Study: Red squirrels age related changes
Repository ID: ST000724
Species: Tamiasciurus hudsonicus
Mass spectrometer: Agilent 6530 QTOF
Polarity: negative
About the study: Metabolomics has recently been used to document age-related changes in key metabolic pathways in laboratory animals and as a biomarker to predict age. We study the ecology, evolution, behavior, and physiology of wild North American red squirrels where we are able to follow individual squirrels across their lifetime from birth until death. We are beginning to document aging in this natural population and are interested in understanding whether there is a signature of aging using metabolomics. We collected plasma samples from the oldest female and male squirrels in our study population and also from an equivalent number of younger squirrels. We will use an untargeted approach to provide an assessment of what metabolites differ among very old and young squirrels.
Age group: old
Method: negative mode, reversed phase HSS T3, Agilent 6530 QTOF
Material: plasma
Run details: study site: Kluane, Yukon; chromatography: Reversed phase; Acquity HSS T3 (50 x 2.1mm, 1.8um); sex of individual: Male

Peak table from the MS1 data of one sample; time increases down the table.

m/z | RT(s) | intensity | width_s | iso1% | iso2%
313.237 | 1175 | 4.1e3 | 24 | - | -
637.358 | 1176 | 2.1e3 | 5 | 45 | -
215.165 | 1177 | 6.3e3 | 5 | 17 | -
551.321 | 1177 | 1.5e3 | 4 | 37 | -
301.203 | 1178 | 2.2e3 | 4 | 21 | -
301.201 | 1178 | 2.1e3 | 5 | 22 | -
242.948 | 1178 | 1.5e3 | 8 | - | -
553.300 | 1179 | 1.8e3 | 8 | 36 | -
334.210 | 1181 | 2.5e3 | 5 | - | -
329.238 | 1181 | 1.5e3 | 6 | - | -
995.660 | 1181 | 1.6e3 | 4 | 81 | 64
581.224 | 1182 | 1.7e3 | 4 | 39 | -
287.222 | 1183 | 2.4e3 | 6 | 24 | -
379.210 | 1183 | 1.4e3 | 6 | - | -
379.215 | 1184 | 1.6e3 | 6 | - | -
134.864 | 1184 | 1.5e3 | 5 | - | -
317.212 | 1184 | 3.9e3 | 5 | 21 | -
110.976 | 1184 | 1.7e3 | 155 | - | -
626.311 | 1185 | 3.7e3 | 5 | - | -
359.209 | 1185 | 2.9e3 | 6 | 22 | -
627.357 | 1185 | 1.6e3 | 5 | - | -
243.196 | 1187 | 9.9e3 | 5 | 15 | -
523.327 | 1187 | 3.9e3 | 4 | 37 | -
479.263 | 1187 | 2.5e3 | 8 | - | -
513.298 | 1187 | 1.7e3 | 5 | - | -
315.199 | 1187 | 1.5e3 | 3 | - | -
375.202 | 1188 | 6.2e3 | 8 | 22 | -
415.196 | 1188 | 4.7e3 | 5 | 24 | 10
405.166 | 1188 | 2.3e3 | 5 | - | -
483.236 | 1188 | 2.0e3 | 6 | 32 | -
175.022 | 1188 | 1.7e3 | 16 | - | -
134.864 | 1188 | 1.6e3 | 8 | - | -
219.847 | 1188 | 1.4e3 | 27 | - | -
479.191 | 1189 | 3.0e3 | 5 | 26 | -
233.154 | 1191 | 5.3e3 | 5 | 18 | -
395.209 | 1191 | 2.5e3 | 6 | 26 | -
351.087 | 1192 | 8.9e3 | 4 | 28 | 6
255.197 | 1192 | 1.6e3 | 9 | - | -
626.310 | 1193 | 3.1e3 | 5 | 36 | 16
417.322 | 1193 | 2.6e3 | 4 | 31 | -
371.205 | 1193 | 1.8e3 | 6 | - | -
419.247 | 1194 | 2.2e3 | 5 | 25 | -
134.889 | 1195 | 2.3e3 | 6 | - | -
495.262 | 1196 | 2.0e3 | 6 | - | -
301.237 | 1196 | 1.5e3 | 5 | 25 | -
219.847 | 1196 | 1.4e3 | 5 | - | -
484.255 | 1196 | 1.4e3 | 6 | - | -
267.196 | 1197 | 3.2e3 | 5 | 23 | -
483.243 | 1198 | 3.7e3 | 8 | - | -
241.180 | 1198 | 1.5e3 | 8 | - | -
277.179 | 1198 | 9.2e3 | 5 | 18 | -
359.207 | 1198 | 2.1e3 | 6 | - | -
229.180 | 1199 | 1.6e3 | 4 | - | -
418.263 | 1199 | 7.3e3 | 4 | 32 | 11
251.132 | 1200 | 1.4e3 | 27 | - | -
405.167 | 1201 | 3.5e3 | 5 | 19 | 35
695.421 | 1201 | 1.5e3 | 4 | 39 | -
415.195 | 1201 | 8.2e3 | 5 | 20 | 7
483.241 | 1201 | 3.5e3 | 10 | 35 | -
640.179 | 1201 | 2.9e3 | 5 | 32 | 95
542.333 | 1201 | 2.5e3 | 6 | 44 | -
383.186 | 1201 | 2.2e3 | 7 | 29 | -
315.251 | 1201 | 1.4e3 | 7 | - | -
651.485 | 1202 | 4.0e3 | 4 | 58 | -
624.260 | 1202 | 1.8e3 | 6 | - | -
516.518 | 1202 | 1.4e3 | 4 | - | -
604.203 | 1202 | 4.7e3 | 5 | 40 | 74
611.292 | 1202 | 2.1e3 | 5 | 56 | -
242.946 | 1202 | 1.8e3 | 8 | - | -
614.236 | 1202 | 1.5e3 | 6 | 62 | 49
479.265 | 1203 | 2.1e3 | 6 | 36 | -
607.205 | 1203 | 1.4e3 | 6 | - | -
134.864 | 1203 | 1.4e3 | 3 | - | -
495.260 | 1204 | 8.0e3 | 5 | 40 | -
215.870 | 1206 | 1.9e3 | 8 | - | -
132.868 | 1207 | 1.6e3 | 69 | - | -
397.222 | 1207 | 2.0e3 | 5 | 31 | -
371.205 | 1207 | 1.4e3 | 7 | 29 | -
371.209 | 1208 | 1.4e3 | 5 | 29 | -
430.317 | 1209 | 1.5e3 | 6 | 42 | -
287.222 | 1209 | 2.3e3 | 5 | - | -
288.620 | 1210 | 5.1e3 | 201 | - | -
242.943 | 1210 | 1.9e3 | 5 | - | -
233.861 | 1210 | 1.8e3 | 19 | - | -
201.888 | 1210 | 1.7e3 | 6 | - | -
556.251 | 1211 | 1.6e3 | 10 | - | -
437.219 | 1211 | 2.6e3 | 5 | 29 | -
566.277 | 1212 | 4.5e3 | 11 | - | -
619.348 | 1212 | 1.6e3 | 5 | 40 | -
271.835 | 1212 | 1.5e3 | 20 | - | -
280.622 | 1212 | 1.5e3 | 16 | - | -
257.177 | 1213 | 2.9e3 | 4 | 24 | -
279.866 | 1213 | 1.6e3 | 20 | - | -
362.197 | 1214 | 3.1e3 | 5 | - | -
345.135 | 1214 | 2.5e3 | 4 | 19 | -
215.869 | 1214 | 1.9e3 | 13 | - | -
501.291 | 1214 | 1.6e3 | 13 | - | -
217.865 | 1214 | 1.5e3 | 21 | - | -
335.222 | 1214 | 2.3e3 | 7 | 23 | -
309.206 | 1214 | 2.1e3 | 10 | - | -
289.122 | 1214 | 2.0e3 | 96 | - | -
242.945 | 1214 | 1.7e3 | 19 | - | -
436.088 | 1214 | 1.5e3 | 5 | 41 | 69
369.182 | 1215 | 1.7e3 | 6 | - | -
379.212 | 1216 | 3.8e3 | 7 | 20 | -
267.196 | 1216 | 2.9e3 | 8 | 19 | -
219.847 | 1216 | 1.7e3 | 48 | - | -
471.258 | 1217 | 5.3e3 | 5 | 24 | 12
613.302 | 1217 | 1.6e3 | 3 | - | -
164.926 | 1218 | 2.2e3 | 61 | - | -
243.196 | 1219 | 1.9e3 | 5 | 28 | -
215.165 | 1220 | 2.1e3 | 5 | - | -
391.286 | 1220 | 6.0e3 | 4 | 23 | -
180.973 | 1220 | 2.6e3 | 151 | - | -
379.232 | 1220 | 1.7e3 | 3 | - | -
383.182 | 1221 | 2.8e3 | 12 | 30 | -
679.369 | 1221 | 1.8e3 | 5 | - | -
413.217 | 1221 | 4.4e3 | 8 | 27 | -
401.232 | 1221 | 2.9e3 | 5 | 28 | -
283.192 | 1222 | 2.4e3 | 5 | - | -
160.842 | 1223 | 2.6e3 | 43 | - | -
497.277 | 1223 | 1.7e3 | 7 | - | -
397.222 | 1223 | 5.5e3 | 5 | - | -
447.260 | 1223 | 3.4e3 | 4 | 28 | -
350.214 | 1223 | 1.8e3 | 6 | - | -
349.216 | 1224 | 5.1e3 | 7 | - | -
381.226 | 1224 | 3.8e3 | 5 | 24 | -
371.199 | 1224 | 1.8e3 | 5 | 25 | -
402.128 | 1224 | 1.5e3 | 5 | - | -
162.839 | 1224 | 2.3e3 | 40 | - | -
438.105 | 1224 | 1.7e3 | 5 | - | -
678.370 | 1224 | 1.6e3 | 12 | - | -
421.201 | 1225 | 3.5e3 | 5 | 28 | 47
521.199 | 1225 | 2.3e3 | 5 | - | -
405.116 | 1225 | 2.3e3 | 5 | 39 | -
449.217 | 1225 | 2.1e3 | 5 | - | -
485.149 | 1225 | 1.9e3 | 4 | 39 | -
793.434 | 1225 | 1.5e3 | 4 | 52 | -
443.184 | 1225 | 4.8e3 | 5 | 29 | 35
771.451 | 1225 | 4.7e3 | 4 | 43 | 14
609.364 | 1225 | 2.3e3 | 13 | 39 | -
511.170 | 1225 | 1.4e3 | 6 | - | -
515.183 | 1226 | 1.6e3 | 5 | - | -
257.131 | 1227 | 4.7e3 | 5 | - | -
307.190 | 1227 | 1.5e3 | 4 | - | -
259.129 | 1227 | 1.5e3 | 4 | - | -
301.238 | 1227 | 1.4e3 | 3 | - | -
315.198 | 1228 | 3.9e3 | 3 | 26 | -
419.245 | 1228 | 2.9e3 | 5 | - | -
239.165 | 1229 | 3.4e3 | 5 | 15 | -
341.199 | 1229 | 2.0e3 | 6 | - | -
419.242 | 1229 | 1.9e3 | 6 | 39 | -
471.243 | 1229 | 1.7e3 | 12 | 31 | -
301.241 | 1229 | 1.5e3 | 5 | - | -
475.307 | 1231 | 6.1e3 | 5 | 31 | 10
485.259 | 1231 | 4.9e3 | 15 | 35 | 15
613.319 | 1231 | 2.0e3 | 6 | - | -
279.197 | 1232 | 5.7e3 | 4 | - | -
795.453 | 1232 | 4.0e3 | 4 | 46 | 15
433.201 | 1232 | 3.7e3 | 5 | 28 | 38
533.200 | 1232 | 2.5e3 | 5 | 26 | -
809.433 | 1232 | 2.2e3 | 5 | 52 | 15
347.201 | 1232 | 1.7e3 | 7 | - | -
527.181 | 1232 | 1.6e3 | 5 | - | -
455.183 | 1232 | 4.9e3 | 4 | 25 | 42
612.319 | 1232 | 4.7e3 | 5 | 39 | -
378.209 | 1232 | 2.1e3 | 4 | - | -
136.892 | 1232 | 1.6e3 | 8 | - | -
435.205 | 1232 | 1.5e3 | 4 | - | -
817.437 | 1232 | 1.5e3 | 4 | 46 | -
311.222 | 1233 | 8.3e3 | 6 | 24 | -
627.375 | 1234 | 1.7e3 | 6 | - | -
385.211 | 1234 | 2.3e3 | 6 | - | -
362.198 | 1234 | 1.6e3 | 5 | - | -
217.865 | 1234 | 1.4e3 | 29 | - | -
453.283 | 1235 | 2.2e3 | 6 | 38 | -
242.947 | 1235 | 1.6e3 | 6 | - | -
443.257 | 1235 | 1.6e3 | 4 | 31 | -
407.280 | 1236 | 6.8e3 | 5 | 30 | -
667.407 | 1236 | 2.5e3 | 5 | 44 | -
623.381 | 1237 | 9.5e3 | 5 | 41 | -
317.212 | 1237 | 5.7e3 | 5 | 23 | -
431.339 | 1237 | 2.5e3 | 5 | 27 | -
389.220 | 1237 | 2.4e3 | 5 | - | -
431.336 | 1238 | 2.1e3 | 5 | 32 | -
134.864 | 1238 | 1.7e3 | 7 | - | -
426.135 | 1239 | 9.9e3 | 4 | 31 | 6
425.131 | 1239 | 1.6e3 | 5 | - | -
243.196 | 1239 | 1.4e3 | 5 | - | -
403.209 | 1240 | 2.7e3 | 4 | 35 | 15
119.908 | 1240 | 2.1e3 | 42 | - | -
403.212 | 1241 | 2.8e3 | 5 | 34 | 15
371.200 | 1241 | 2.5e3 | 5 | 26 | 35
391.285 | 1242 | 8.3e3 | 4 | 26 | -
315.198 | 1242 | 8.0e3 | 5 | 26 | -
315.247 | 1242 | 3.3e3 | 6 | 26 | -
361.205 | 1243 | 2.0e3 | 4 | - | -
257.213 | 1243 | 1.8e3 | 5 | - | -
242.946 | 1243 | 1.6e3 | 5 | - | -
163.897 | 1246 | 2.6e3 | 162 | - | -
